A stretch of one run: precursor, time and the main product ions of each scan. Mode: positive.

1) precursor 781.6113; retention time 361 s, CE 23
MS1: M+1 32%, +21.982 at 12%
{"data": {"156.0190": 2,"184.0733": 100,"240.8393": 2,"296.8338": 2,"581.4125": 2,"596.5676": 3,"763.5989": 5,"781.6109": 34}}

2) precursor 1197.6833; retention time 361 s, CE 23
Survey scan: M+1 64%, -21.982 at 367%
{"data": {"173.0660": 2,"273.0699": 2,"274.0327": 2,"302.9924": 2,"307.8882": 2,"336.0666": 21,"369.8930": 2,"429.3005": 2,"463.1397": 2,"873.6249": 2,"884.6076": 13,"1179.6698": 17,"1197.6831": 100}}

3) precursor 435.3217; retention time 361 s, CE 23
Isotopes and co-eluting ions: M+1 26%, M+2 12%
{"data": {"78.8722": 81,"94.8988": 91,"109.1159": 82,"130.1359": 80,"134.0488": 89,"224.8580": 82,"229.1280": 81,"312.2450": 77,"352.9055": 76,"414.3445": 100}}

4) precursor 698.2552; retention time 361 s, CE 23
{"data": {"86.9180": 32,"184.0737": 77,"218.0718": 30,"221.0841": 44,"225.0426": 44,"239.0953": 56,"295.1034": 100,"369.1220": 86,"371.3494": 36,"641.2109": 33,"650.5738": 29}}

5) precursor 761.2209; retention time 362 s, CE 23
{"data": {"140.8805": 2,"184.0733": 100,"185.0770": 8,"281.0521": 3,"299.0620": 6,"300.0632": 5,"301.0586": 4,"360.0303": 2,"415.0384": 2,"417.0360": 3,"418.0353": 2,"429.0894": 3,"430.0892": 3,"431.0892": 3,"505.1062": 3,"506.1077": 4,"560.8093": 2,"596.4170": 2,"620.5311": 2}}

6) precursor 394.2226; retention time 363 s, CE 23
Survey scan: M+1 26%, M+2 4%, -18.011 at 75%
{"data": {"117.0711": 100,"130.9714": 90,"225.0617": 90,"242.9105": 86,"266.0128": 94}}

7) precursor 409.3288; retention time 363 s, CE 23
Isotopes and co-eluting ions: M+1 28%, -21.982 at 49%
{"data": {"130.8395": 1,"281.9440": 2,"409.3286": 100}}

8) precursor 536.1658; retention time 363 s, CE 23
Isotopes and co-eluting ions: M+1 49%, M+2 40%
{"data": {"72.9368": 26,"281.0527": 35,"299.0615": 100,"339.2411": 23,"415.0366": 29}}

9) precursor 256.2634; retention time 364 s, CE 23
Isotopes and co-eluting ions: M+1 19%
{"data": {"256.2632": 100}}

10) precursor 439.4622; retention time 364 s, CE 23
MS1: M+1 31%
{"data": {"148.8642": 91,"235.0878": 92,"285.2351": 100,"375.0728": 94}}

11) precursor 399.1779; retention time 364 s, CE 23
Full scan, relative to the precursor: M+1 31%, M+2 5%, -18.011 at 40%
{"data": {"57.0699": 1,"63.0819": 1,"81.0698": 1,"116.1070": 1,"127.1119": 2,"134.1174": 2,"155.1431": 1,"156.1467": 1,"239.2818": 1,"380.3535": 1,"381.3566": 1,"399.1777": 100}}

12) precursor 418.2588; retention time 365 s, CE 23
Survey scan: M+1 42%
{"data": {"64.0908": 95,"66.9840": 91,"79.9517": 100,"84.0176": 96,"124.8744": 99,"300.3027": 97,"397.0331": 97}}

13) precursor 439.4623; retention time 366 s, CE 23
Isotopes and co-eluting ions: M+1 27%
{"data": {"50.3347": 84,"74.4607": 81,"76.4227": 88,"116.6729": 82,"120.9848": 74,"134.4009": 79,"163.8103": 88,"179.6163": 80,"423.3343": 100}}

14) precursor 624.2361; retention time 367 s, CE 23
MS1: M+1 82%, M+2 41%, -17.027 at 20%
{"data": {"81.9272": 56,"129.9149": 61,"134.9405": 55,"150.8920": 54,"221.0842": 68,"239.0940": 69,"253.1028": 58,"295.1036": 100,"441.6525": 60,"498.3036": 62}}

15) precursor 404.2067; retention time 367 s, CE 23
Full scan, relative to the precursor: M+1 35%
{"data": {"65.0700": 83,"88.9781": 97,"91.9902": 98,"153.8750": 100,"170.7994": 80,"176.9296": 96,"194.9400": 91,"218.1078": 96,"253.9045": 96,"294.9128": 86,"340.1518": 87,"384.7106": 95}}

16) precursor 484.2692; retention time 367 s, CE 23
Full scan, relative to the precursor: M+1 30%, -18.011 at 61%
{"data": {"66.9772": 12,"86.1054": 12,"98.9682": 13,"100.8757": 14,"133.0861": 16,"169.8212": 12,"467.3528": 14,"484.2755": 100}}

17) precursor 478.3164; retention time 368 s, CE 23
{"data": {"58.0712": 77,"78.9307": 98,"217.1427": 87,"334.0984": 92,"405.2824": 100}}

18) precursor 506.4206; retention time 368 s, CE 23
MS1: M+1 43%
{"data": {"73.9741": 100,"134.0024": 95,"228.9138": 96,"357.8434": 96}}

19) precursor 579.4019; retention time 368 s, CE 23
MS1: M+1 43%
{"data": {"62.0198": 46,"65.0552": 54,"141.1696": 46,"292.3141": 43,"579.4064": 100}}

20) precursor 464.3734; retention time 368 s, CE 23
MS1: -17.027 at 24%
{"data": {"91.9402": 100,"152.1930": 87,"329.2444": 96,"342.3857": 87,"353.8023": 81,"405.2532": 75}}

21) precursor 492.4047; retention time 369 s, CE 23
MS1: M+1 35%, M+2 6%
{"data": {"69.8879": 83,"214.1961": 69,"260.8122": 73,"276.0140": 67,"302.2072": 84,"315.0626": 70,"440.8138": 100}}

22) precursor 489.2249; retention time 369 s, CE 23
{"data": {"60.9684": 3,"67.0143": 3,"83.9580": 2,"145.0444": 2,"314.3536": 3,"370.9423": 2,"377.1875": 52,"433.2498": 77,"489.2247": 100}}

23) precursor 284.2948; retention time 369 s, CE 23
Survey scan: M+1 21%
{"data": {"284.2946": 100}}

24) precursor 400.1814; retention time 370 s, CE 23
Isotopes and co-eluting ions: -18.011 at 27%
{"data": {"291.3572": 4,"308.1541": 4,"323.8161": 4,"400.1812": 100}}

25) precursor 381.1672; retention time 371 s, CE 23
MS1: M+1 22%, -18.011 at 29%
{"data": {"111.9186": 3,"253.2456": 2,"263.8072": 2,"381.1671": 100}}

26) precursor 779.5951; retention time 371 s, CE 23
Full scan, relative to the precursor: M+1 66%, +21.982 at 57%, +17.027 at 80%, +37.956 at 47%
{"data": {"86.8741": 3,"162.1451": 3,"184.0733": 100,"185.0769": 5,"237.9875": 3,"241.1414": 3,"366.0492": 3,"433.7522": 3,"524.1172": 3,"779.5941": 49}}

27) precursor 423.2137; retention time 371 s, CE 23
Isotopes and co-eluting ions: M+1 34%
{"data": {"129.8724": 2,"149.0672": 3,"196.9066": 3,"245.2715": 2,"292.8790": 3,"423.2141": 100}}

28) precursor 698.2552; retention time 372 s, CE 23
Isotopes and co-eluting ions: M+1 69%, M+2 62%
{"data": {"74.0334": 20,"146.9820": 23,"221.0848": 44,"239.0956": 43,"295.1042": 53,"342.9973": 18,"369.1211": 42,"515.4072": 67,"639.3973": 100,"665.8065": 21}}

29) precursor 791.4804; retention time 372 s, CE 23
{"data": {"90.9784": 2,"184.0733": 60,"185.0771": 3,"201.7827": 2,"243.1451": 2,"265.3123": 2,"358.7602": 2,"382.6584": 2,"482.7004": 2,"504.9835": 2,"605.5516": 2,"606.5549": 7,"707.3849": 2,"791.4825": 100}}

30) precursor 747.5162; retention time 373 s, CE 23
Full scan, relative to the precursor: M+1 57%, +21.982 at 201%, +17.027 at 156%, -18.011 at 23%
{"data": {"184.0734": 100,"185.0779": 8,"207.9984": 8,"606.5196": 16}}

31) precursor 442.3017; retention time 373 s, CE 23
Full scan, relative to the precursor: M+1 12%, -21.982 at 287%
{"data": {"117.1228": 3,"328.3949": 3,"345.2824": 3,"378.3225": 3,"442.3003": 100}}

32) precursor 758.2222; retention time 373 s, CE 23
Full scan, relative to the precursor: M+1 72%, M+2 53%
{"data": {"149.0450": 9,"167.0558": 10,"184.0731": 39,"189.7703": 4,"204.8099": 3,"221.0848": 15,"225.0426": 8,"239.0952": 14,"281.0505": 39,"295.1033": 9,"299.0613": 100,"311.7796": 4,"316.7551": 3,"341.0187": 9,"355.0701": 44,"356.8117": 5,"359.0281": 33,"369.1226": 7,"415.0368": 40,"429.0886": 62,"433.2343": 9,"445.2326": 12,"449.5399": 4,"503.1068": 59,"617.5123": 11,"750.4236": 5,"758.2232": 9}}

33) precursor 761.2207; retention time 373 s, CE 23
{"data": {"184.0731": 100,"281.0519": 8,"299.0622": 13,"300.0624": 7,"301.0587": 12,"302.0617": 5,"357.0673": 6,"430.0894": 6,"431.0881": 8,"432.0869": 8,"432.5218": 5,"504.1073": 8,"505.1058": 10,"506.1057": 18,"629.2816": 5,"724.1490": 4,"746.7036": 5,"761.2183": 23}}

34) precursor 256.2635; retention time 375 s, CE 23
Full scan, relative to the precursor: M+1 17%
{"data": {"256.2633": 100}}

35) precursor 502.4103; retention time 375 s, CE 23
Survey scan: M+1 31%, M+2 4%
{"data": {"149.0451": 44,"152.1519": 21,"167.0555": 36,"180.1958": 21,"281.0510": 32,"299.0621": 100,"309.0788": 25,"359.0266": 26,"373.4002": 27,"415.0372": 85,"489.4163": 47}}

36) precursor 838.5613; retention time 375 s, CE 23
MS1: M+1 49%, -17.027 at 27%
{"data": {"114.0259": 17,"184.0732": 100,"239.8535": 19,"259.2719": 19,"281.2311": 22,"463.3494": 19,"790.8142": 20,"838.5706": 51}}

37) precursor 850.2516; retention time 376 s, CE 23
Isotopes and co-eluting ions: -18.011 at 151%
{"data": {"107.9672": 12,"108.9578": 8,"144.9231": 9,"184.0737": 26,"223.0640": 18,"281.0509": 14,"288.9361": 11,"297.0862": 9,"299.0623": 18,"300.0627": 9,"331.1377": 10,"355.0703": 100,"359.0292": 17,"371.0997": 50,"429.0891": 34,"445.1213": 26}}

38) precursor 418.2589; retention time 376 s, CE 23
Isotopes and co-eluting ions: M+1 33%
{"data": {"50.9734": 87,"69.9286": 92,"79.0989": 92,"144.8306": 100,"185.8614": 100,"383.6603": 100,"388.8818": 90}}

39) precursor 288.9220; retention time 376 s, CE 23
{"data": {"82.0995": 29,"90.9763": 32,"220.9352": 100}}

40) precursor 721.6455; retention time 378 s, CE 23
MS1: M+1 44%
{"data": {"79.0836": 1,"105.0170": 1,"184.0733": 18,"202.0900": 2,"224.9985": 1,"380.3156": 1,"464.0217": 1,"467.3591": 2,"468.1016": 1,"638.0215": 1,"721.6443": 100}}

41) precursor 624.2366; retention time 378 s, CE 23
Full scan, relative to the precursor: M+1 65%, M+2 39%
{"data": {"85.9048": 62,"99.8576": 60,"151.8849": 74,"221.0841": 76,"239.0948": 100}}

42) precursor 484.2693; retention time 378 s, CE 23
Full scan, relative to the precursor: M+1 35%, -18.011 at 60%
{"data": {"55.9534": 16,"58.0007": 14,"86.0600": 14,"89.0599": 21,"214.0111": 14,"234.0378": 15,"241.2223": 14,"266.0749": 16,"273.2304": 15,"484.2741": 100}}

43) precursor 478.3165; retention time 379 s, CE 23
{"data": {"109.8414": 84,"134.0998": 100,"148.8457": 84,"186.9342": 77,"286.2368": 78,"369.1487": 90,"419.8212": 79}}

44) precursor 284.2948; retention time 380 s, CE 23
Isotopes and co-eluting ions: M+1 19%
{"data": {"284.2945": 100}}

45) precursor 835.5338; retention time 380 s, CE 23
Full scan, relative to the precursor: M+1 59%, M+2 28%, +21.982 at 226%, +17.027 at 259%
{"data": {"100.8805": 11,"141.8125": 12,"184.0739": 40,"299.0623": 15,"355.0697": 26,"356.0718": 25,"357.0671": 23,"360.3357": 13,"375.0475": 15,"575.5037": 100,"819.6977": 14,"835.5266": 30}}

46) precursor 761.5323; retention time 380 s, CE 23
{"data": {"122.0608": 5,"184.0733": 100,"185.0778": 11,"239.0949": 9,"281.0506": 8,"283.0469": 9,"299.0623": 21,"299.1586": 6,"300.0625": 15,"301.0601": 17,"353.6832": 5,"356.0721": 10,"357.0700": 10,"361.0255": 13,"417.0358": 10,"429.0869": 8,"431.0861": 11,"432.0859": 11,"498.3797": 13,"505.1030": 8,"506.1061": 17,"694.6323": 6}}

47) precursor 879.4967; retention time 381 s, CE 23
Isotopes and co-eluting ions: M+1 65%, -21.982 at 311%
{"data": {"113.9930": 1,"143.9390": 1,"152.8268": 1,"160.9973": 1,"188.9731": 1,"243.0363": 1,"286.9902": 20,"396.7583": 1,"436.7162": 1,"455.8880": 1,"478.8586": 1,"589.0856": 1,"811.5272": 1,"879.4965": 100}}

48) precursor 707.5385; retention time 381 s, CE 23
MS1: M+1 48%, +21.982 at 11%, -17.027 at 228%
{"data": {"184.0732": 100,"302.9481": 2,"303.3778": 2,"356.2328": 2,"707.5391": 18}}

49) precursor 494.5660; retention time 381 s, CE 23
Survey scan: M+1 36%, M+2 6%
{"data": {"56.0539": 1,"92.1199": 1,"169.2144": 1,"199.8227": 1,"263.1617": 1,"494.5655": 100}}

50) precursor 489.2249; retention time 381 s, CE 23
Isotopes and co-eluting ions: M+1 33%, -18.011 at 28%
{"data": {"58.9310": 2,"373.0779": 2,"377.1885": 7,"400.9848": 2,"410.4492": 2,"433.2501": 12,"447.3603": 2,"489.2249": 100}}

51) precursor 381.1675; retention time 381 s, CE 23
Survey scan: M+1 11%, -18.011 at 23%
{"data": {"74.9059": 2,"84.9264": 2,"99.9220": 2,"224.0682": 2,"315.0209": 3,"333.3887": 2,"381.1671": 100}}

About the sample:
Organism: Homo sapiens
Instrument: Thermo Orbitrap Exploris 240
Sample: time: 72 hours post infection; treatment: mock infection; strain: HFF-hTERT fibroblasts; material: cultured fibroblast cells; sample source: Primary human fibroblast cells (HFF)
Project: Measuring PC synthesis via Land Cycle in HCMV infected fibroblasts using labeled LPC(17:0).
